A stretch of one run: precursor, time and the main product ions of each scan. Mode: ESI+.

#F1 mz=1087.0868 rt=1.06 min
MZ         Abund
=====================
120.065    52
166.072    161
167.078    158
191.059    77
226.012    52
233.145    54
283.157    70
380.164    62
461.111    63
912.160    71
920.880    58
922.009    999
922.125    56
923.003    144

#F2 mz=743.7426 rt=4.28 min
MZ         Abund
=====================
215.133    494
217.105    681
450.248    999
450.749    429
473.248    555
509.258    726
531.295    585
573.320    394
577.306    394
597.321    424
599.321    479
614.329    525
615.339    510
621.822    424

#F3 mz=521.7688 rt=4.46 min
MZ         Abund
=====================
104.037    597
120.064    999
131.057    142
160.023    191
166.073    270
197.117    152
213.079    175
217.130    175
240.127    189
249.115    155
263.132    241
297.116    373
298.118    124
417.262    147

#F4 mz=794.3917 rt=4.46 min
MZ         Abund
=====================
136.060    147
169.118    140
229.148    225
230.154    148
279.126    999
280.132    160
312.184    201
350.168    147
351.161    131
437.200    219
486.233    140
568.241    248
569.241    139
682.355    172

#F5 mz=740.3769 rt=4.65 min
MZ         Abund
=====================
104.037    301
110.059    312
120.064    383
201.059    317
246.081    999
288.195    354
417.245    341
448.221    299
462.171    338
480.205    341
564.311    518
677.311    299
677.402    338
733.856    312

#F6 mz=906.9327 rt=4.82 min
MZ         Abund
=====================
189.115    201
229.136    226
242.144    201
331.181    229
425.266    244
486.227    229
511.765    201
616.327    396
654.346    216
655.372    309
656.415    198
682.357    999
683.352    350
776.876    247

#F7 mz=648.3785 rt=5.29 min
MZ         Abund
=====================
86.077     218
104.034    194
164.912    146
172.100    222
203.093    152
217.126    442
229.145    999
230.149    192
235.107    222
287.163    170
315.157    318
442.259    158
470.257    202
527.283    146

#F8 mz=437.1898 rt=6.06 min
MZ         Abund
=====================
106.950    82
107.063    79
120.074    92
133.068    96
157.045    103
226.931    81
245.100    94
251.014    103
259.994    108
276.903    82
303.116    133
326.075    84
337.094    81
437.189    999

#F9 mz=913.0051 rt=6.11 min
MZ         Abund
=====================
86.078     292
104.093    213
243.126    828
244.137    197
261.137    999
356.218    408
374.224    381
437.188    271
438.186    237
487.306    387
518.294    192
519.290    184
669.858    184
782.943    187

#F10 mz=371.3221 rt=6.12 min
MZ         Abund
=====================
91.033     135
109.084    120
121.083    138
129.050    103
183.089    120
204.019    112
211.194    219
245.103    116
254.237    103
261.133    101
268.257    999
269.324    133
303.117    101
317.158    101

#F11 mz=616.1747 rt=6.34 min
MZ         Abund
=====================
120.070    126
134.992    134
138.037    149
153.118    124
337.270    212
338.295    138
425.148    128
473.187    241
516.302    138
520.506    151
557.159    558
558.159    336
559.163    210
616.173    999

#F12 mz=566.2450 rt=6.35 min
MZ         Abund
=====================
123.064    134
124.922    233
134.994    126
142.933    162
142.960    128
207.991    136
216.974    130
361.268    134
390.254    134
392.118    128
399.152    143
462.252    147
479.210    999
480.216    306

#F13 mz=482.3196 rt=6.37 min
MZ         Abund
=====================
98.963     72
113.056    71
124.982    134
184.062    999
219.200    156
299.242    79
301.123    81
311.252    72
312.247    71
313.258    111
337.101    216
339.282    75
425.270    71
463.287    82

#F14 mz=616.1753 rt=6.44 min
MZ         Abund
=====================
88.004     50
95.913     51
327.189    44
338.272    45
387.295    45
473.186    47
543.144    68
555.366    43
556.857    47
557.163    209
558.166    111
599.161    61
614.172    155
616.174    999

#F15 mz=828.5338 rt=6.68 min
MZ         Abund
=====================
87.074     89
90.957     73
129.100    69
146.968    155
184.061    158
397.414    73
415.242    109
459.238    255
460.195    71
460.249    161
518.318    999
519.321    332
623.136    73
764.926    75

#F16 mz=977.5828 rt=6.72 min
MZ         Abund
=====================
189.972    66
244.080    69
313.267    233
314.269    99
339.283    184
363.381    67
436.277    448
437.279    80
454.289    999
454.347    97
455.293    307
520.332    75
524.294    92
568.257    106

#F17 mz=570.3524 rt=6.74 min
MZ         Abund
=====================
104.089    585
109.085    224
121.015    204
124.922    536
142.935    376
146.973    370
184.062    999
198.966    268
209.131    213
258.143    198
404.136    204
481.230    871
482.225    358
509.258    204

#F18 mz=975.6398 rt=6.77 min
MZ         Abund
=====================
104.089    39
184.062    102
478.325    29
496.337    999
497.339    244
498.339    37
518.317    71

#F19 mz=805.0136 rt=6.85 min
MZ         Abund
=====================
184.062    179
263.097    87
339.299    88
485.264    292
487.077    85
519.315    87
522.353    317
523.355    115
524.259    87
541.614    122
544.336    999
545.339    398
546.337    154
653.918    89

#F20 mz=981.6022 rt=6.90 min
MZ         Abund
=====================
460.279    87
482.359    158
485.262    86
502.283    187
503.300    90
504.281    93
504.336    280
512.342    92
522.351    113
544.335    999
545.338    237
546.281    258
546.338    184
922.007    103

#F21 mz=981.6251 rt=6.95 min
MZ         Abund
=====================
104.090    186
166.152    132
174.045    120
198.128    143
485.259    290
486.265    213
487.261    154
503.320    181
504.341    278
522.360    145
523.349    184
543.628    131
544.335    999
545.337    124

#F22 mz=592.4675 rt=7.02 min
MZ         Abund
=====================
86.078     328
104.089    999
119.074    146
146.970    243
184.062    241
203.163    144
207.988    135
247.062    146
323.245    144
330.657    170
339.269    137
491.247    182
535.275    352
536.283    276

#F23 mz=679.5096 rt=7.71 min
MZ         Abund
=====================
82.052     146
147.995    139
184.063    213
185.068    187
296.193    148
337.872    143
342.057    136
351.244    999
352.252    296
353.252    157
361.300    185
363.248    136
387.271    139
631.207    148

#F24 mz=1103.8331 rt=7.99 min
MZ         Abund
=====================
368.832    65
368.960    74
373.862    60
401.261    91
551.205    58
630.618    60
666.221    62
666.478    87
699.540    61
725.555    999
726.560    397
727.561    185
728.524    70
728.566    57

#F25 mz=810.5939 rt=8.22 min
MZ         Abund
=====================
146.971    125
184.062    999
207.985    207
337.264    68
428.280    61
542.474    70
605.544    72
627.524    83
666.474    61
667.485    63
725.554    143
726.559    67
727.555    65
751.523    115

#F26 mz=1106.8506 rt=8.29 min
MZ         Abund
=====================
224.012    82
255.008    89
256.083    87
542.197    85
624.607    81
634.868    83
666.482    157
677.360    89
723.537    90
724.526    86
725.556    999
726.563    587
727.568    188
728.514    119

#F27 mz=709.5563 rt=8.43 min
MZ         Abund
=====================
86.080     53
184.061    490
185.065    182
186.068    82
349.207    110
349.268    81
350.211    80
353.261    999
353.316    58
354.267    236
355.262    69
379.278    811
380.282    214
381.285    55

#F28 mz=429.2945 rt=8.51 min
MZ         Abund
=====================
105.047    107
107.068    138
109.089    98
129.055    100
147.104    127
149.067    167
167.122    109
172.109    122
251.093    120
289.079    105
371.218    122
426.461    151
427.286    100
429.293    999

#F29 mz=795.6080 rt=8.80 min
MZ         Abund
=====================
86.077     150
146.969    149
184.062    999
185.065    116
266.254    66
605.549    68
606.562    111
607.558    99
625.549    90
725.557    145
733.515    105
735.527    128
737.545    75
795.606    116

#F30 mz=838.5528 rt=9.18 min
MZ         Abund
=====================
81.051     141
165.080    128
184.062    999
185.068    235
227.105    134
354.298    141
653.553    279
655.488    181
776.580    160
777.468    237
780.489    150
836.520    198
836.622    190
838.548    152

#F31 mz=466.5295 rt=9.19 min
MZ         Abund
=====================
85.078     107
94.055     99
98.969     124
143.067    95
168.033    112
178.083    130
224.157    95
232.890    147
251.118    112
293.170    99
341.305    105
342.296    120
421.793    107
466.533    999

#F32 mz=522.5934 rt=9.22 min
MZ         Abund
=====================
119.989    73
127.136    78
134.992    73
140.053    89
173.117    93
176.056    78
184.062    74
268.284    82
350.376    298
351.374    129
353.281    75
368.381    81
395.360    74
522.592    999

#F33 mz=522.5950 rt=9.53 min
MZ         Abund
=====================
97.081     105
165.078    123
176.057    120
182.090    139
184.065    188
270.308    325
335.913    102
339.284    122
429.327    100
434.342    100
504.141    134
519.369    125
520.354    157
522.592    999

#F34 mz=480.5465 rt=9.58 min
MZ         Abund
=====================
162.034    79
163.023    77
174.000    62
176.053    84
219.229    69
228.253    80
242.285    62
246.072    69
255.275    67
256.289    90
279.188    86
311.755    62
338.106    73
480.546    999

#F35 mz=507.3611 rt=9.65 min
MZ         Abund
=====================
82.057     734
109.060    590
125.099    686
135.063    638
170.086    590
195.092    999
195.962    674
217.188    602
224.012    650
252.122    698
270.324    650
275.262    734
313.278    626
426.797    710

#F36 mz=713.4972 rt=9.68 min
MZ         Abund
=====================
77.020     162
184.060    271
257.181    140
303.737    129
309.082    129
373.255    134
375.211    380
377.222    225
378.199    138
523.457    131
529.469    142
710.468    156
711.479    160
713.495    999

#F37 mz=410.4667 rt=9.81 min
MZ         Abund
=====================
85.984     64
97.083     69
109.087    68
110.086    75
149.016    57
173.120    74
186.211    83
214.085    74
214.243    114
229.912    66
240.102    61
242.284    59
258.222    71
410.469    999

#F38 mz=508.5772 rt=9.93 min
MZ         Abund
=====================
80.930     95
109.056    92
125.075    98
150.046    96
254.282    98
255.288    109
338.124    109
346.773    96
381.341    88
391.158    102
447.339    95
451.866    115
505.351    92
508.575    999

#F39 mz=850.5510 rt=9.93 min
MZ         Abund
=====================
86.077     175
146.986    153
184.062    999
186.072    158
301.793    146
322.945    146
536.979    151
723.491    182
782.565    570
783.572    393
784.556    235
788.562    153
792.567    230
809.593    172

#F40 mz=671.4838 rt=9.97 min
MZ         Abund
=====================
164.996    123
173.102    107
176.115    127
184.059    112
184.869    119
207.135    105
216.913    241
226.934    109
227.117    172
255.037    105
335.212    304
337.105    121
391.238    232
671.484    999

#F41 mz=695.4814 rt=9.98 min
MZ         Abund
=====================
92.876     124
108.089    145
227.087    124
244.836    134
312.250    130
333.204    132
336.211    122
342.315    122
381.888    140
391.241    194
495.271    140
556.404    128
598.116    140
695.483    999

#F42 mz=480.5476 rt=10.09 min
MZ         Abund
=====================
138.830    63
175.172    47
176.060    55
214.260    47
217.869    55
243.283    58
256.255    71
337.098    49
339.240    81
385.346    52
423.277    54
431.266    47
437.247    66
480.546    999

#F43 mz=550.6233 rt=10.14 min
MZ         Abund
=====================
95.033     83
130.080    101
158.080    80
244.077    91
249.178    97
271.312    82
282.315    103
284.289    88
284.326    80
352.015    119
355.249    98
376.410    85
415.371    95
550.627    999

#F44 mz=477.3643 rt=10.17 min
MZ         Abund
=====================
134.987    379
136.918    365
148.029    489
176.017    427
225.869    379
228.223    358
242.274    427
256.255    999
256.292    544
303.903    455
307.100    400
351.005    379
462.513    379
475.291    455

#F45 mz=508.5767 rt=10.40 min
MZ         Abund
=====================
105.018    125
140.049    114
151.056    112
177.104    118
241.253    110
242.174    134
254.278    142
260.915    125
335.089    125
335.967    129
346.140    110
461.352    112
506.518    134
508.582    999

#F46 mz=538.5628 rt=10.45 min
MZ         Abund
=====================
89.877     137
136.070    186
184.880    137
210.182    130
218.077    133
226.108    139
230.081    139
281.287    146
282.271    999
282.339    157
283.248    133
283.274    719
299.302    203
536.604    486

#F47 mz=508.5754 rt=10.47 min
MZ         Abund
=====================
85.085     203
193.983    130
194.179    125
227.051    139
230.971    127
242.979    157
250.171    143
256.283    143
282.312    173
307.218    155
351.124    130
451.249    132
506.557    191
508.577    999

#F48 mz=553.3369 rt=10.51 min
MZ         Abund
=====================
162.042    115
176.061    100
191.012    117
270.306    167
282.265    209
302.788    105
335.781    107
441.212    282
442.215    107
497.277    570
498.276    394
534.568    152
550.627    999
551.629    669

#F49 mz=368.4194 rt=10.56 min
MZ         Abund
=====================
100.959    107
116.088    95
122.076    104
184.879    90
200.128    114
241.126    76
263.020    95
269.106    104
271.158    83
283.131    76
284.012    116
324.320    121
350.161    86
368.420    999

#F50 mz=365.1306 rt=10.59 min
MZ         Abund
=====================
80.925     623
84.058     908
135.075    843
148.999    675
158.949    688
172.984    779
184.879    610
239.032    688
248.188    999
263.120    869
264.114    610
270.229    739
289.114    856
305.208    999

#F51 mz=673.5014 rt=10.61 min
MZ         Abund
=====================
49.988     171
125.077    156
133.073    156
143.977    184
159.097    166
221.109    166
241.065    181
320.863    166
333.208    240
335.212    324
429.282    158
522.354    158
671.485    789
673.505    999

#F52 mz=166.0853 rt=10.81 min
MZ         Abund
=====================
77.015     172
79.034     148
83.039     258
84.063     118
91.036     155
109.058    135
120.068    95
121.062    146
122.076    71
123.069    120
124.073    999
125.055    103
125.075    157
149.094    122

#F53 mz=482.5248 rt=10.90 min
MZ         Abund
=====================
98.089     159
102.049    146
107.043    124
162.034    130
168.026    134
176.048    181
226.246    146
237.112    157
249.191    124
254.276    289
256.256    330
480.510    999
480.542    366
482.524    356

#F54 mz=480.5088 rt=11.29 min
MZ         Abund
=====================
111.033    116
176.052    143
216.916    220
218.071    104
228.226    181
254.270    106
258.273    111
259.098    102
270.972    100
284.292    120
316.851    104
337.100    109
437.210    102
480.512    999

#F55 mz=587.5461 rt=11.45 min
MZ         Abund
=====================
90.955     109
122.076    115
132.971    113
163.096    138
190.009    125
206.889    113
218.911    158
246.990    127
290.934    113
344.219    148
417.140    123
541.438    127
585.460    123
587.547    999

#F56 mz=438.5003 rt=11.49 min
MZ         Abund
=====================
90.958     241
103.992    108
123.102    102
159.104    161
160.023    161
162.977    116
176.057    116
177.998    120
184.875    112
361.171    110
371.159    126
377.209    118
395.175    106
438.499    999

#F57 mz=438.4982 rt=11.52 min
MZ         Abund
=====================
90.957     131
99.099     143
134.026    121
149.066    109
189.047    111
195.959    125
214.243    123
256.051    123
258.925    115
270.307    117
338.226    135
371.157    155
427.294    113
438.499    999

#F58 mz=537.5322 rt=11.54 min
MZ         Abund
=====================
123.022    133
128.059    144
134.992    140
170.950    183
218.905    155
229.011    157
267.266    140
282.269    999
283.276    199
299.150    155
299.296    288
312.826    148
403.134    126
483.546    142

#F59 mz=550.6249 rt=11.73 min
MZ         Abund
=====================
51.027     142
82.926     144
171.008    163
176.051    266
191.002    138
195.952    125
217.110    138
254.270    129
257.038    153
282.315    159
495.560    129
515.900    129
544.997    150
550.627    999

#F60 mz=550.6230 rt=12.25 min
MZ         Abund
=====================
80.926     82
81.048     92
121.052    78
151.002    77
162.982    106
210.204    82
226.940    78
254.274    121
255.986    88
282.318    82
298.334    113
417.256    80
508.542    124
550.620    999

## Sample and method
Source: Homo sapiens
MS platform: maXis
Preparation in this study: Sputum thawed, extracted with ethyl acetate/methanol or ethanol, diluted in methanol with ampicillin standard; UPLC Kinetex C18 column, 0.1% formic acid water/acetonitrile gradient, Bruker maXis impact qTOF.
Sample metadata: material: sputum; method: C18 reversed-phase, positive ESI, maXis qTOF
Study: Cross Sectional CF Sputum Samples
Tags: cystic fibrosis, sputum
